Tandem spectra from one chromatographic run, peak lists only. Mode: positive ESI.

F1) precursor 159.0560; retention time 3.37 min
<mz>72.9949 79.0063 89.0455 106.9993 116.0561 125.0087 128.0712 144.0510 145.0576 148.0492</mz>
<h>141 223 252 184 999 183 126 651 152 130</h>

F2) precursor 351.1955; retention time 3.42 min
<mz>105.0778 110.0781 130.0714 145.1067 146.1026 147.1027 192.1077 193.1087 207.0734 248.1433</mz>
<h>159 116 89 88 999 124 730 135 200 101</h>

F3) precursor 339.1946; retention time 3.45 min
<mz>124.0838 126.0984 136.0820 137.0671 164.0771 175.1274 196.1020 197.0878 248.0712 320.2032</mz>
<h>160 174 254 126 262 144 999 341 189 127</h>

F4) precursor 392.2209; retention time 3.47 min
<mz>86.1054 98.1031 120.0862 155.1238 166.0917 171.1549 199.1500 237.0006 319.1765 320.1807</mz>
<h>81 609 120 146 79 311 759 104 999 184</h>

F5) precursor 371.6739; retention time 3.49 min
<mz>70.0732 86.1035 110.0777 111.0629 120.0878 139.0565 153.0726 181.0664 217.1391 245.1318</mz>
<h>169 155 942 179 389 158 349 215 999 345</h>

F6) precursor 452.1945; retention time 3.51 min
<mz>188.0399 215.1300 260.0618 273.1718 299.1859 300.1906 318.0999 412.1133 430.1245 452.1953</mz>
<h>107 87 156 195 504 96 71 195 67 999</h>

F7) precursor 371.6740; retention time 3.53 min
<mz>70.0739 110.0783 111.0638 116.0778 120.0872 153.0737 164.0770 192.0728 217.1388 245.1326</mz>
<h>229 999 200 179 475 419 184 385 723 318</h>

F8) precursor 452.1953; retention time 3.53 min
<mz>180.1076 188.0400 239.1821 260.0597 273.1719 299.1875 300.1877 412.1139 427.2020 452.1956</mz>
<h>131 132 169 188 220 575 134 342 160 999</h>

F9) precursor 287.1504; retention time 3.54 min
<mz>92.0574 93.0767 108.0524 130.0226 152.0237 156.0169 185.0970 213.1151 215.1303 287.1519</mz>
<h>100 36 158 41 50 131 41 40 708 999</h>

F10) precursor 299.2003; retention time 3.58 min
<mz>86.1044 119.0912 124.0820 140.1129 141.1160 146.0658 247.0873 255.1196 255.1741 299.1988</mz>
<h>52 49 999 566 53 53 60 52 274 348</h>

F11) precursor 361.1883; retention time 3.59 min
<mz>289.1667 290.1692 361.1863</mz>
<h>999 157 709</h>

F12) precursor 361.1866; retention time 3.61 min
<mz>289.1661 290.1699 361.1864</mz>
<h>999 107 780</h>

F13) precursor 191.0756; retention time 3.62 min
<mz>89.0461 110.0676 115.0538 116.0556 117.0603 124.0819 144.0510 145.0525 162.0611 163.0640</mz>
<h>84 73 51 673 59 86 999 194 733 142</h>

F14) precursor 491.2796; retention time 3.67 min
<mz>116.0785 120.0877 145.0671 146.0699 171.1536 199.1487 227.1445 263.1422 489.2379 491.2784</mz>
<h>118 160 999 87 106 482 206 132 80 100</h>

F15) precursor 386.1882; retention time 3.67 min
<mz>110.0775 148.0101 182.0556 189.0153 194.0541 278.9943 279.9958 363.1270 372.1878 386.1890</mz>
<h>195 221 484 265 542 920 257 470 193 999</h>

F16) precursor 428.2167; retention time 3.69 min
<mz>86.1037 110.0782 120.0866 159.0711 216.1282 217.1387 232.0811 245.1325 255.1184 273.1277</mz>
<h>374 965 304 347 693 834 255 613 234 999</h>

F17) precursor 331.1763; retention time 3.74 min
<mz>132.0497 259.1562 260.1601 331.1763</mz>
<h>50 999 118 800</h>

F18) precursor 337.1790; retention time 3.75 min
<mz>124.0821 136.0821 164.0768 165.0793 182.0869</mz>
<h>103 273 999 73 219</h>

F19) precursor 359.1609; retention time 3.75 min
<mz>86.1039 105.0772 130.0928 146.0636 204.0686 206.0490 256.0547 327.1380 357.1814 359.1608</mz>
<h>91 130 157 97 723 250 75 90 154 999</h>

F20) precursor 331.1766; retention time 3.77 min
<mz>259.1562 260.1593 331.1770</mz>
<h>999 96 963</h>

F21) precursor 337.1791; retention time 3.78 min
<mz>124.0824 136.0826 157.1090 164.0767 165.0800 182.0852 243.0944 245.0738 337.1743</mz>
<h>125 313 40 999 56 202 55 44 59</h>

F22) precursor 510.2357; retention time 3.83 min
<mz>157.9934 188.0418 215.1315 260.0607 273.1719 331.2136 357.2287 376.1461 434.1876 510.2379</mz>
<h>118 162 144 282 215 192 536 148 125 999</h>

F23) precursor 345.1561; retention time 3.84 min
<mz>84.0900 145.1112 147.1223 272.2165 273.1354 274.1343 287.1520 299.1010 309.0912 345.1559</mz>
<h>76 50 63 65 968 109 100 61 69 999</h>

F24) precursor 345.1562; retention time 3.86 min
<mz>105.0776 145.1058 147.1231 159.1238 273.1348 274.1359 287.1503 309.0858 327.1068 345.1568</mz>
<h>74 73 119 71 999 81 80 108 93 896</h>

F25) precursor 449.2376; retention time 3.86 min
<mz>110.0782 164.0766 180.1067 182.0850 262.1153 290.1070 308.1183 377.2181 378.2201 449.2384</mz>
<h>47 49 117 52 68 54 190 979 168 999</h>

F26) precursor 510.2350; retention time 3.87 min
<mz>156.0839 157.9946 180.1086 215.1313 260.0601 273.1722 331.2112 357.2287 376.1392 510.2361</mz>
<h>115 103 197 197 271 189 206 457 102 999</h>

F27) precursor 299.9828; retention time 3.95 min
<mz>177.0175 189.9687 193.9781 207.9793 225.9894 235.0041 236.0079 237.0005 244.0002 281.0094</mz>
<h>417 186 297 400 647 999 143 73 884 210</h>

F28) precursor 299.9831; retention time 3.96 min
<mz>177.0177 189.9688 193.9783 207.9789 225.9898 235.0043 236.0074 237.0007 243.9996 281.0089</mz>
<h>495 224 332 460 701 999 167 102 941 222</h>

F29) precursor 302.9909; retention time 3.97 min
<mz>177.0176 180.1081 193.9782 207.9783 225.9897 226.9932 235.0036 236.0074 237.0002 244.0005</mz>
<h>506 457 320 350 680 257 882 455 297 999</h>

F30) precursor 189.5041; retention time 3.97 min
<mz>97.0180 122.9973 125.0121 154.9958 163.9999 164.0237 173.0039 176.0043 177.0179</mz>
<h>119 134 177 205 958 533 967 142 999</h>

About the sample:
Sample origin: Mus musculus
MS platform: impact
Study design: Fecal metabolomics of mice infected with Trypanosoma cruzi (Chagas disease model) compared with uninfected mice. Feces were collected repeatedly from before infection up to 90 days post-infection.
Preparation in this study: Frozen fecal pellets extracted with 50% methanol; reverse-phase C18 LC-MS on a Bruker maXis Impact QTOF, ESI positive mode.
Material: feces
Method: LC-MS C18 positive ESI, maXis Impact
Infection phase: post
Extract: 50% methanol
Treatment: Trypanosoma cruzi infection (CL+Luc)
Health: Chagas disease (infected)
Time: day 90 post-infection
Latitude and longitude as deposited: 32.84 N, 117.26 W
MassIVE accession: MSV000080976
